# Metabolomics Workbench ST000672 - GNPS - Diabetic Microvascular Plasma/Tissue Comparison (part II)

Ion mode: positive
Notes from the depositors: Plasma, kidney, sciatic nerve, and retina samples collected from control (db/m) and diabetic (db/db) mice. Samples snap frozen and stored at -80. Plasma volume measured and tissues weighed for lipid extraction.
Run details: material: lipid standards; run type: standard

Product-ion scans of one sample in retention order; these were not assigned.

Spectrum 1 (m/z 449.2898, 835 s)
  x:59.063 rel_int:911
  x:389.002 rel_int:38
  x:449.287 rel_int:999

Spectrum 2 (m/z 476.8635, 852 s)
  x:59.062 rel_int:141
  x:88.111 rel_int:344
  x:263.017 rel_int:198
  x:356.949 rel_int:116
  x:416.926 rel_int:999
  x:432.961 rel_int:254

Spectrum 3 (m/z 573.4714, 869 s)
  x:59.063 rel_int:181
  x:88.114 rel_int:41
  x:356.286 rel_int:19
  x:415.264 rel_int:22
  x:415.283 rel_int:10
  x:453.183 rel_int:52
  x:513.170 rel_int:17
  x:513.225 rel_int:50
  x:573.463 rel_int:999

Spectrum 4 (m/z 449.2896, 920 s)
  x:59.063 rel_int:896
  x:449.288 rel_int:999

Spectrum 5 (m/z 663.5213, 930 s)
  x:102.128 rel_int:84
  x:383.140 rel_int:109
  x:439.200 rel_int:283
  x:495.267 rel_int:999
  x:551.328 rel_int:877
  x:562.402 rel_int:285
  x:576.420 rel_int:365
  x:607.391 rel_int:983
  x:663.526 rel_int:322

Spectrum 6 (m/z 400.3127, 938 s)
  x:88.113 rel_int:999
  x:271.153 rel_int:182
  x:339.975 rel_int:59
  x:383.279 rel_int:167

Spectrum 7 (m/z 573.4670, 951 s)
  x:59.063 rel_int:231
  x:88.111 rel_int:13
  x:356.283 rel_int:29
  x:413.269 rel_int:21
  x:414.269 rel_int:16
  x:415.271 rel_int:52
  x:453.181 rel_int:118
  x:453.212 rel_int:11
  x:513.195 rel_int:17
  x:513.249 rel_int:82
  x:556.420 rel_int:12
  x:573.466 rel_int:999

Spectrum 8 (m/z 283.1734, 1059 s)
  x:88.112 rel_int:46
  x:101.951 rel_int:58
  x:102.969 rel_int:999
  x:114.962 rel_int:471
  x:162.006 rel_int:53
  x:162.989 rel_int:445
  x:163.026 rel_int:621
  x:171.025 rel_int:147
  x:180.979 rel_int:50
  x:196.145 rel_int:66
  x:222.990 rel_int:59
  x:223.046 rel_int:224
  x:223.085 rel_int:185
  x:227.086 rel_int:86

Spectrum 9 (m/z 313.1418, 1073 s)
  x:91.056 rel_int:770
  x:149.024 rel_int:999
  x:205.085 rel_int:236
  x:296.197 rel_int:65

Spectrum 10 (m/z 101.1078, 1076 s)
  x:55.058 rel_int:111
  x:56.060 rel_int:168
  x:59.063 rel_int:330
  x:60.048 rel_int:17
  x:82.999 rel_int:26
  x:83.087 rel_int:18
  x:84.091 rel_int:224
  x:101.110 rel_int:999

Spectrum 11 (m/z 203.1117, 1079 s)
  x:82.999 rel_int:999
  x:101.009 rel_int:793
  x:101.950 rel_int:59
  x:111.003 rel_int:44
  x:143.021 rel_int:152
  x:143.055 rel_int:761
  x:203.114 rel_int:317

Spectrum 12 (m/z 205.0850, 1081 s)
  x:84.995 rel_int:999
  x:101.009 rel_int:144
  x:102.133 rel_int:108
  x:103.009 rel_int:363
  x:118.084 rel_int:246
  x:127.958 rel_int:283
  x:128.958 rel_int:81
  x:145.008 rel_int:86
  x:145.014 rel_int:143
  x:145.055 rel_int:559
  x:145.063 rel_int:416
  x:169.970 rel_int:450
  x:170.968 rel_int:405
  x:186.993 rel_int:293

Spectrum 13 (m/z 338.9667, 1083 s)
  x:98.976 rel_int:363
  x:158.996 rel_int:500
  x:159.032 rel_int:96
  x:172.945 rel_int:66
  x:174.937 rel_int:160
  x:180.980 rel_int:81
  x:216.951 rel_int:76
  x:219.017 rel_int:336
  x:219.052 rel_int:62
  x:256.964 rel_int:962
  x:260.947 rel_int:65
  x:279.046 rel_int:117
  x:279.072 rel_int:67
  x:338.968 rel_int:999

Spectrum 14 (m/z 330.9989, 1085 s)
  x:91.054 rel_int:290
  x:98.984 rel_int:999
  x:149.022 rel_int:539
  x:150.026 rel_int:391
  x:174.992 rel_int:418
  x:176.991 rel_int:304
  x:206.086 rel_int:104
  x:206.103 rel_int:136
  x:253.001 rel_int:544
  x:255.007 rel_int:316
  x:271.935 rel_int:100
  x:312.979 rel_int:168
  x:314.147 rel_int:681
  x:331.003 rel_int:872

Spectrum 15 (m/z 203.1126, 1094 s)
  x:82.998 rel_int:999
  x:100.973 rel_int:52
  x:101.010 rel_int:868
  x:101.950 rel_int:96
  x:143.018 rel_int:134
  x:143.032 rel_int:41
  x:143.056 rel_int:837
  x:161.064 rel_int:72
  x:161.970 rel_int:61
  x:186.081 rel_int:40
  x:203.113 rel_int:271

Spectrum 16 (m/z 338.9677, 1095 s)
  x:98.976 rel_int:186
  x:154.935 rel_int:100
  x:158.995 rel_int:347
  x:159.031 rel_int:149
  x:180.983 rel_int:64
  x:214.953 rel_int:116
  x:216.987 rel_int:84
  x:219.018 rel_int:228
  x:219.054 rel_int:95
  x:219.090 rel_int:112
  x:256.964 rel_int:912
  x:279.012 rel_int:66
  x:279.037 rel_int:76
  x:338.966 rel_int:999

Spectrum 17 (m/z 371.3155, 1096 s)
  x:59.063 rel_int:999
  x:59.074 rel_int:199
  x:84.078 rel_int:66
  x:88.112 rel_int:356
  x:111.043 rel_int:193
  x:129.057 rel_int:502
  x:194.916 rel_int:75
  x:232.915 rel_int:109
  x:259.192 rel_int:201
  x:267.011 rel_int:88
  x:267.043 rel_int:88
  x:311.178 rel_int:189
  x:354.378 rel_int:135
  x:355.062 rel_int:135

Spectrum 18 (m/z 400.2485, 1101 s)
  x:88.113 rel_int:999
  x:121.065 rel_int:56
  x:165.090 rel_int:49
  x:209.118 rel_int:52
  x:256.965 rel_int:164
  x:257.969 rel_int:194
  x:271.158 rel_int:249
  x:300.169 rel_int:40
  x:338.970 rel_int:183
  x:339.971 rel_int:510
  x:358.964 rel_int:51
  x:383.278 rel_int:256
  x:400.247 rel_int:580

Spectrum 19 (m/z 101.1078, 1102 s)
  x:54.044 rel_int:13
  x:55.057 rel_int:97
  x:56.061 rel_int:177
  x:59.063 rel_int:300
  x:60.051 rel_int:16
  x:82.998 rel_int:36
  x:83.086 rel_int:16
  x:84.090 rel_int:228
  x:101.110 rel_int:999

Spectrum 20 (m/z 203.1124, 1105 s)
  x:82.999 rel_int:999
  x:101.009 rel_int:690
  x:101.950 rel_int:89
  x:102.093 rel_int:77
  x:111.006 rel_int:50
  x:123.083 rel_int:50
  x:143.018 rel_int:214
  x:143.056 rel_int:760
  x:151.073 rel_int:59
  x:161.072 rel_int:53
  x:161.968 rel_int:66
  x:185.043 rel_int:57
  x:186.111 rel_int:71
  x:203.113 rel_int:274

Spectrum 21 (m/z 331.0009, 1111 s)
  x:91.056 rel_int:430
  x:92.060 rel_int:202
  x:98.985 rel_int:999
  x:149.024 rel_int:419
  x:150.028 rel_int:280
  x:174.996 rel_int:421
  x:176.989 rel_int:608
  x:205.081 rel_int:154
  x:206.089 rel_int:251
  x:252.999 rel_int:665
  x:270.860 rel_int:141
  x:270.896 rel_int:235
  x:314.147 rel_int:659
  x:331.003 rel_int:897

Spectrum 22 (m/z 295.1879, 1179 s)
  x:88.113 rel_int:188
  x:137.057 rel_int:235
  x:161.094 rel_int:297
  x:162.101 rel_int:490
  x:193.914 rel_int:186
  x:199.034 rel_int:425
  x:204.110 rel_int:716
  x:216.886 rel_int:394
  x:221.116 rel_int:919
  x:222.123 rel_int:324
  x:234.900 rel_int:999
  x:236.142 rel_int:205
  x:239.123 rel_int:440
  x:278.239 rel_int:390
